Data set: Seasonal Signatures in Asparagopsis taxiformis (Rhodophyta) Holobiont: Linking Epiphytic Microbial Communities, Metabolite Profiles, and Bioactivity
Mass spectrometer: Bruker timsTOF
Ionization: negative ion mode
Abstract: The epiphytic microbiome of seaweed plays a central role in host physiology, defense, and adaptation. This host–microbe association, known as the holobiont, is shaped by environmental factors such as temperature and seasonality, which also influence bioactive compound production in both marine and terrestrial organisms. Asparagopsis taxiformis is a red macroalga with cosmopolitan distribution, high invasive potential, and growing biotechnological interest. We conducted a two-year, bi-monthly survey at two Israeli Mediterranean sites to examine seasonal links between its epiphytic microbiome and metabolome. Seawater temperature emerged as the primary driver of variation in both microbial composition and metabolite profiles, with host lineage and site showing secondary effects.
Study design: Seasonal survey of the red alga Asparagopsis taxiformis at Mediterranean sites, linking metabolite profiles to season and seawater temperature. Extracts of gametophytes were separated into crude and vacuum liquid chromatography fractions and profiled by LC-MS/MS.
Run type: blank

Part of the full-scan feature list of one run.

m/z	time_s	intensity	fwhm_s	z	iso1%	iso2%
704.8531	625	2.0e3	13	-	-	-
509.3613	627	7.1e5	63	1	36	41
417.3401	627	3.1e4	93	-	-	-
165.0408	627	1.1e4	7	-	-	-
527.4466	627	7.1e3	62	-	-	-
313.0787	627	6.8e3	9	-	-	-
239.0604	627	6.2e3	13	-	-	-
718.5713	627	4.4e3	19	2	71	-
671.2958	627	3.8e3	71	-	-	-
719.6095	627	3.5e3	22	3	78	-
718.6927	627	3.4e3	22	3	93	-
719.8798	627	2.9e3	17	3	66	-
719.9246	627	2.6e3	19	-	-	-
718.4821	627	2.3e3	13	-	-	-
718.1795	627	2.3e3	15	-	-	-
419.3014	627	2.2e3	95	-	-	-
705.1408	627	2.1e3	19	2	90	-
704.9711	627	2.0e3	15	-	-	-
704.9056	627	2.0e3	17	-	-	-
473.3846	629	7.0e5	85	1	37	12
533.4058	629	5.1e5	73	1	40	13
533.3516	629	1.7e5	72	-	-	-
551.3620	629	7.7e4	74	1	42	-
484.3051	629	3.5e4	9	1	27	-
535.3514	629	3.0e4	70	-	-	-
597.3672	629	1.8e4	74	1	46	22
655.4568	629	1.2e4	70	1	45	22
677.4483	629	1.1e4	62	1	63	-
537.3936	629	9.3e3	75	1	44	41
729.6243	629	7.6e3	65	1	60	29
525.3100	629	6.8e3	107	-	-	-
719.5451	629	5.9e3	60	1	48	-
648.3075	629	4.8e3	76	-	-	-
493.3908	629	3.6e3	26	1	42	-
555.3093	629	3.2e3	42	-	-	-
359.0143	629	3.0e3	19	-	-	-
665.3163	629	2.9e3	113	1	66	-
629.3674	629	2.7e3	78	-	-	-
615.3661	629	2.7e3	81	-	-	-
661.5784	629	2.5e3	62	-	-	-
653.4581	631	2.2e4	72	-	-	-
611.3829	631	8.4e3	70	1	57	-
571.3261	631	6.6e3	69	1	47	-
554.3619	631	5.5e3	76	-	-	-
846.6372	631	4.7e3	53	-	-	-
480.3068	631	3.4e3	66	-	-	-
656.3076	631	3.1e3	22	-	-	-
525.3543	631	2.7e3	112	-	-	-
732.4374	631	2.3e3	71	-	-	-
633.2863	631	2.2e3	105	-	-	-
662.5490	631	2.0e3	20	-	-	-
393.2961	631	2.0e3	61	-	-	-
587.3387	633	1.6e5	77	1	42	50
515.2812	633	1.4e4	70	1	41	51
477.3863	633	4.4e3	72	-	-	-
659.3784	633	2.8e3	71	-	-	-
528.4497	633	2.6e3	67	-	-	-
733.4341	633	2.2e3	77	-	-	-
681.4905	633	2.0e3	75	-	-	-
649.3036	635	5.3e3	78	-	-	-
601.3543	635	3.9e3	73	-	-	-
479.3046	637	8.7e3	65	-	-	-
1175.7742	637	7.4e3	20	1	77	35
182.9886	637	6.3e3	254	-	-	-
731.4353	637	3.7e3	70	-	-	-
468.2339	637	2.1e3	63	-	-	-
692.2637	637	2.1e3	9	-	-	-
419.1509	638	6.8e3	154	-	-	-
614.3564	638	2.3e3	119	-	-	-
668.3167	638	2.0e3	11	-	-	-
734.3082	640	4.4e3	23	1	42	-
328.2854	640	4.0e3	14	-	-	-
710.2644	640	3.6e3	18	-	-	-
548.4239	642	5.4e3	99	-	-	-
404.3274	642	3.9e3	96	-	-	-
449.2938	643	1.4e5	106	1	38	-
513.4879	643	3.1e3	22	-	-	-
664.4894	643	3.0e3	96	-	-	-
502.4186	643	2.9e3	71	-	-	-
461.3485	643	2.6e3	97	-	-	-
434.3083	645	3.1e4	9	1	28	-
575.4311	645	2.7e4	12	1	38	10
409.3105	645	5.9e3	7	-	-	-
705.5203	645	3.1e3	68	-	-	-
420.1525	645	2.2e3	156	-	-	-
539.3258	647	8.4e3	68	1	38	23
732.2936	647	4.6e3	12	-	-	-
526.3119	647	3.0e3	102	-	-	-
326.2699	647	2.5e3	15	-	-	-
311.1173	647	2.3e3	67	-	-	-
549.4211	647	2.2e3	87	-	-	-
786.2815	647	2.1e3	13	-	-	-
708.2487	647	2.1e3	22	-	-	-
654.3014	649	6.5e4	10	1	32	5
162.9824	649	1.9e4	8	-	-	-
534.3024	649	6.9e3	10	-	-	-
613.3839	649	2.2e3	78	-	-	-
769.4842	649	2.2e3	62	-	-	-
717.5336	651	2.4e4	31	1	46	-
619.4826	651	1.8e4	90	-	-	-
509.2610	651	1.2e4	119	-	-	-
645.5124	651	4.0e3	77	1	57	-
693.4890	652	1.8e4	48	1	46	45
547.4214	652	1.2e4	103	-	-	-
581.3576	652	9.3e3	93	1	30	-
487.2681	652	7.9e3	57	-	-	-
501.4159	652	7.3e3	67	-	-	-
841.6025	652	6.2e3	25	1	64	-
817.5597	652	5.6e3	26	1	54	43
827.5866	652	4.5e3	25	1	51	-
127.0013	652	2.8e3	65	-	-	-
650.3048	652	2.5e3	83	-	-	-
397.3320	652	2.2e3	6	-	-	-
611.3288	654	2.6e4	69	1	49	29
703.5182	654	1.8e4	47	1	45	17
485.2706	654	1.5e4	59	-	-	-
357.3192	654	9.5e3	56	1	29	-
716.6110	654	6.3e3	60	-	-	-
363.1845	654	4.6e3	107	-	-	-
569.2818	654	4.0e3	73	1	48	-
531.3721	654	3.4e3	83	-	-	-
562.4397	654	3.2e3	65	-	-	-
707.5787	654	3.1e3	68	-	-	-
653.3565	654	2.4e3	73	1	59	-
640.2887	654	2.0e3	10	-	-	-
607.3701	654	2.0e3	74	-	-	-
617.4816	655	7.6e4	93	1	50	-
534.3536	655	7.0e4	72	-	-	-
642.5750	655	5.5e4	66	-	-	-
785.6682	655	2.6e4	77	1	64	31
299.0444	655	4.5e3	84	-	-	-
433.2628	655	3.3e3	86	1	43	-
679.2746	655	3.3e3	112	1	53	-
332.2879	655	3.0e3	81	-	-	-
694.3900	655	2.3e3	19	-	-	-
737.4682	655	2.1e3	44	-	-	-
687.5776	656	5.3e5	61	1	51	20
126.9049	656	1.9e5	155	-	-	-
593.3731	656	4.7e4	68	-	-	-
553.3613	656	1.6e4	70	-	-	-
536.3522	656	9.5e3	68	1	34	-
585.3593	656	9.4e3	101	-	-	-
510.2624	656	6.1e3	106	-	-	-
282.2803	656	5.9e3	12	-	-	-
832.6762	656	4.8e3	55	1	53	-
613.1716	656	4.0e3	25	1	36	-
679.4481	656	3.8e3	65	-	-	-
421.1483	656	3.4e3	105	-	-	-
680.3742	656	3.3e3	21	1	43	-
381.3732	656	2.9e3	41	-	-	-
488.2700	656	2.8e3	58	-	-	-
561.3832	656	2.4e3	73	-	-	-
761.5718	656	2.4e3	69	1	70	78
701.5931	658	4.4e5	67	1	52	20
484.3050	658	3.7e4	8	1	28	-
365.1639	658	1.9e4	93	1	33	-
529.4620	658	1.5e4	48	1	38	9
403.3244	658	1.2e4	98	-	-	-
161.1003	658	1.1e4	45	-	-	-
671.3496	658	5.1e3	64	1	54	30
359.0141	658	3.4e3	10	-	-	-
383.1743	658	2.8e3	84	-	-	-
824.6455	658	2.7e3	71	-	-	-
425.1852	658	2.6e3	61	-	-	-
609.3501	658	2.4e3	68	-	-	-
163.0431	658	2.3e3	51	-	-	-
325.1841	658	2.0e3	44	-	-	-
681.5491	659	2.5e4	71	1	28	7
700.3235	659	2.1e4	11	1	33	10
643.5744	659	2.0e4	65	-	-	-
687.3112	659	1.1e4	13	1	25	14
647.3056	659	9.3e3	75	-	-	-
486.2725	659	6.0e3	61	-	-	-
620.4833	659	5.7e3	88	-	-	-
663.4871	659	5.0e3	108	-	-	-
367.3575	659	4.0e3	34	-	-	-
165.0407	659	3.4e3	9	-	-	-
678.2768	659	3.1e3	35	-	-	-
237.0984	659	2.8e3	84	-	-	-
625.3987	659	2.5e3	68	-	-	-
157.1233	659	2.2e3	120	-	-	-
144.9646	659	2.1e3	207	-	-	-
641.5723	661	1.1e5	66	-	-	-
579.3569	661	4.9e4	93	1	44	-
594.3754	661	2.1e4	69	1	47	-
715.6085	661	1.1e4	69	-	-	-
816.5906	661	1.0e4	23	1	31	-
789.5275	661	8.5e3	14	-	-	-
511.2592	661	3.6e3	111	-	-	-
677.2811	661	2.7e3	16	-	-	-
753.5479	661	2.6e3	31	-	-	-
615.1701	661	2.4e3	21	-	-	-
339.1999	661	2.3e3	42	-	-	-
821.5449	661	2.2e3	67	-	-	-
313.0788	661	2.2e3	9	-	-	-
680.4486	661	2.2e3	48	-	-	-
241.0740	662	1.0e4	60	1	17	-
550.3848	662	5.5e3	108	-	-	-
379.3577	662	3.8e3	15	-	-	-
614.3291	662	2.9e3	72	-	-	-
759.6166	662	2.6e3	55	-	-	-
761.5756	662	2.4e3	26	-	-	-
130.9925	662	2.1e3	61	-	-	-
803.5779	662	2.0e3	34	-	-	-
611.1738	662	2.0e3	23	-	-	-
813.5714	664	1.1e4	13	1	50	-
821.6449	664	8.6e3	66	1	61	-
799.5564	664	7.3e3	14	1	52	-
561.4373	664	6.7e3	71	-	-	-
644.5749	664	6.1e3	68	-	-	-
239.0938	664	3.3e3	65	-	-	-
677.5488	665	3.7e5	71	1	50	47
657.3342	665	5.6e3	67	-	-	-
141.0169	665	5.3e3	45	-	-	-
706.5833	665	4.1e3	70	-	-	-
790.5308	665	4.0e3	17	-	-	-
367.1616	665	3.8e3	66	-	-	-
239.0776	666	4.7e4	98	1	17	-
831.6738	666	7.2e3	63	-	-	-
221.0670	666	5.9e3	77	-	-	-
717.6102	666	2.9e3	73	-	-	-
735.5267	666	2.8e3	65	-	-	-
755.5277	666	2.8e3	66	-	-	-
145.0325	666	2.6e3	61	-	-	-
690.5804	667	3.3e4	59	1	25	-
823.6441	667	4.9e3	71	-	-	-
723.4247	667	3.5e3	26	-	-	-
696.6139	668	1.4e4	22	1	49	12
311.2955	668	7.0e3	9	-	-	-
116.9284	668	2.7e3	38	-	-	-
721.5463	668	2.7e3	63	1	44	-
698.3796	668	2.7e3	28	-	-	-
701.3769	668	2.3e3	21	-	-	-
709.4085	669	4.1e3	22	1	40	-
697.3801	669	3.2e3	24	-	-	-
658.3359	669	2.9e3	70	-	-	-
700.3798	669	2.4e3	26	-	-	-
723.4533	669	2.4e3	96	1	69	-
779.5160	669	2.3e3	50	-	-	-
555.3567	669	2.2e3	123	-	-	-
722.4232	671	3.0e3	26	-	-	-
707.4057	671	3.0e3	22	-	-	-
742.6192	671	3.0e3	18	1	55	-
232.9248	671	2.9e3	44	-	-	-
721.4234	671	2.8e3	23	-	-	-
708.4071	672	4.6e3	27	-	-	-
172.9579	672	4.0e3	63	-	-	-
357.2462	672	2.2e3	270	-	-	-
467.4468	672	2.1e3	11	-	-	-
732.5903	673	1.2e4	26	1	51	42
325.0096	673	4.5e3	8	-	-	-
292.8919	673	3.2e3	30	-	-	-
409.4047	673	2.8e3	30	-	-	-
337.3112	673	2.6e3	8	-	-	-
699.3781	674	4.8e3	24	-	-	-
638.3055	674	2.0e3	7	-	-	-
690.2828	675	3.0e4	12	1	30	8
434.3085	675	2.2e4	7	1	32	-
666.2382	675	7.0e3	11	1	24	-
343.0201	675	3.2e3	7	-	-	-
676.2698	677	1.6e4	13	1	35	-
284.2600	677	9.6e3	14	1	19	-
706.3906	677	3.2e3	18	-	-	-
536.3177	677	3.0e3	6	-	-	-
550.3332	677	2.0e3	6	-	-	-
804.2916	678	5.1e3	18	1	43	-
790.2768	678	3.7e3	14	1	31	-
254.2491	679	3.0e3	7	-	-	-
666.3030	680	2.0e3	10	-	-	-
686.3077	681	3.5e4	13	1	31	-
658.2769	681	3.5e4	7	1	26	6
700.3234	681	1.6e4	14	-	-	-
680.3173	681	2.8e3	14	-	-	-
640.2930	681	2.0e3	16	-	-	-
672.2926	683	1.8e4	7	1	30	-
648.2473	683	4.5e3	8	-	-	-
316.8891	686	3.1e3	18	-	-	-
374.8598	689	2.0e3	12	-	-	-
376.8560	691	5.4e3	14	1	26	100
234.9207	693	2.9e3	39	-	-	-
651.2990	693	2.1e3	94	-	-	-
108.9019	693	2.0e3	20	-	-	-
442.8094	694	3.2e3	21	-	-	-
440.8138	694	2.8e3	24	-	-	-
174.9537	694	2.2e3	55	-	-	-
319.8844	695	5.6e3	22	-	-	-
491.2293	697	2.7e3	26	-	-	-
617.3160	697	2.7e3	16	-	-	-
473.2189	698	2.5e3	20	-	-	-
156.9431	698	2.4e3	34	-	-	-
527.2067	698	2.4e3	39	-	-	-
152.8836	698	2.2e3	21	-	-	-
411.2562	699	7.6e3	16	1	31	50
163.0960	699	3.8e3	10	-	-	-
323.0421	699	2.2e3	19	-	-	-
305.0313	700	6.8e3	14	1	19	-
324.8721	700	5.4e3	12	-	-	-
180.9280	700	5.2e3	14	-	-	-
555.1876	700	3.7e3	12	-	-	-
243.0692	700	2.4e3	21	-	-	-
164.9579	700	2.2e3	8	-	-	-
122.9694	702	1.3e5	14	-	-	-
100.9677	702	8.1e3	18	-	-	-
123.9690	702	6.5e3	13	-	-	-
386.9999	702	4.1e3	11	-	-	-
268.9282	702	4.0e3	11	-	-	-
493.2250	702	3.0e3	15	-	-	-
404.8446	702	2.9e3	12	-	-	-
182.9249	702	2.0e3	11	-	-	-
384.8383	703	1.6e4	13	1	22	16
180.9406	703	1.6e4	16	-	-	-
382.8425	703	1.3e4	15	1	27	-
242.9032	703	1.0e4	12	-	-	-
466.8060	703	7.3e3	10	1	38	32
124.9662	703	4.9e3	14	-	-	-
262.9095	703	3.7e3	10	-	-	-
406.8405	703	3.6e3	8	-	-	-
553.1923	703	3.0e3	14	-	-	-
260.9137	703	2.4e3	13	-	-	-
182.9368	703	2.3e3	13	-	-	-
238.8869	703	2.2e3	20	-	-	-
320.8806	704	1.7e4	20	1	20	60
160.9344	705	5.3e3	16	-	-	-
524.7782	705	2.2e3	15	-	-	-
178.9448	706	2.7e4	19	-	-	-
318.8849	706	2.5e4	24	-	-	-
298.8784	706	1.3e4	22	-	-	-
300.8745	706	1.1e4	20	-	-	-
302.8707	706	3.7e3	16	-	-	-
303.0358	706	3.6e3	27	-	-	-
179.9445	706	3.2e3	19	-	-	-
299.8781	706	2.7e3	21	-	-	-
301.8740	706	2.6e3	19	-	-	-
240.9078	707	1.2e4	30	-	-	-
158.9387	707	7.5e3	22	-	-	-
380.8477	707	3.8e3	12	-	-	-
258.9183	707	2.2e3	28	-	-	-
471.2229	709	2.6e3	31	-	-	-
236.9160	711	5.5e4	9	-	-	-
238.9118	711	3.6e4	12	-	-	-
237.9157	711	9.3e3	9	-	-	-
376.8559	711	6.1e3	10	1	27	87
239.9114	711	5.0e3	14	-	-	-
316.8893	711	3.9e3	12	-	-	-
508.0553	711	3.6e3	27	-	-	-
525.2104	711	3.4e3	14	-	-	-
256.9228	711	2.9e3	13	-	-	-
254.9266	711	2.9e3	9	-	-	-
158.9262	711	2.3e3	7	-	-	-
374.8596	712	2.9e3	8	-	-	-
314.8936	712	2.4e3	6	-	-	-
176.9492	713	7.3e3	33	-	-	-
130.9516	714	2.7e3	15	-	-	-
119.9469	715	2.0e3	10	-	-	-
118.9517	717	7.5e3	23	-	-	-
246.8981	717	5.7e3	24	-	-	-
508.5568	717	2.6e3	24	-	-	-
486.0601	717	2.0e3	29	-	-	-
286.8906	718	5.4e3	22	-	-	-
116.9724	718	2.6e3	29	-	-	-
473.1780	720	3.0e3	14	-	-	-
392.8557	721	4.9e3	25	-	-	-
475.1782	721	4.3e3	11	-	-	-
236.8703	721	3.0e3	16	-	-	-
120.9488	721	3.0e3	20	-	-	-
472.1787	721	2.7e3	11	-	-	-
469.1792	721	2.6e3	9	-	-	-
474.1790	721	2.6e3	11	-	-	-
477.1796	721	2.1e3	10	-	-	-
352.8623	722	6.9e3	25	-	-	-
234.8724	722	3.9e3	18	-	-	-
354.8595	722	2.5e3	19	-	-	-
240.8707	723	6.0e3	20	-	-	-
238.8701	723	4.4e3	17	-	-	-
158.8931	723	2.1e3	17	-	-	-
164.8957	723	2.0e3	20	-	-	-
237.8713	725	4.0e3	20	-	-	-
160.8927	725	3.3e3	20	-	-	-
239.8712	725	3.0e3	16	-	-	-
242.8727	725	2.6e3	18	-	-	-
162.8933	726	4.6e3	20	-	-	-
156.8947	726	2.6e3	19	-	-	-
159.8938	727	3.2e3	18	-	-	-
632.7937	731	2.1e3	16	-	-	-
400.8680	732	3.0e4	31	1	9	-
456.8343	732	2.9e3	36	-	-	-
458.8266	732	2.6e3	53	-	-	-
428.8566	732	2.4e3	34	-	-	-
640.7809	732	2.0e3	29	-	-	-
506.8319	733	7.2e3	29	-	-	-
141.0168	733	4.4e3	110	-	-	-
416.8416	733	4.1e3	38	-	-	-
310.8776	733	3.1e3	54	-	-	-
718.7605	733	2.9e3	26	-	-	-
334.8963	734	2.7e4	36	-	-	-
612.7967	734	6.8e3	25	-	-	-
350.8699	734	4.1e3	36	-	-	-
246.9425	734	2.7e3	38	-	-	-
294.9038	735	1.9e4	38	-	-	-
312.9142	735	1.3e4	41	-	-	-
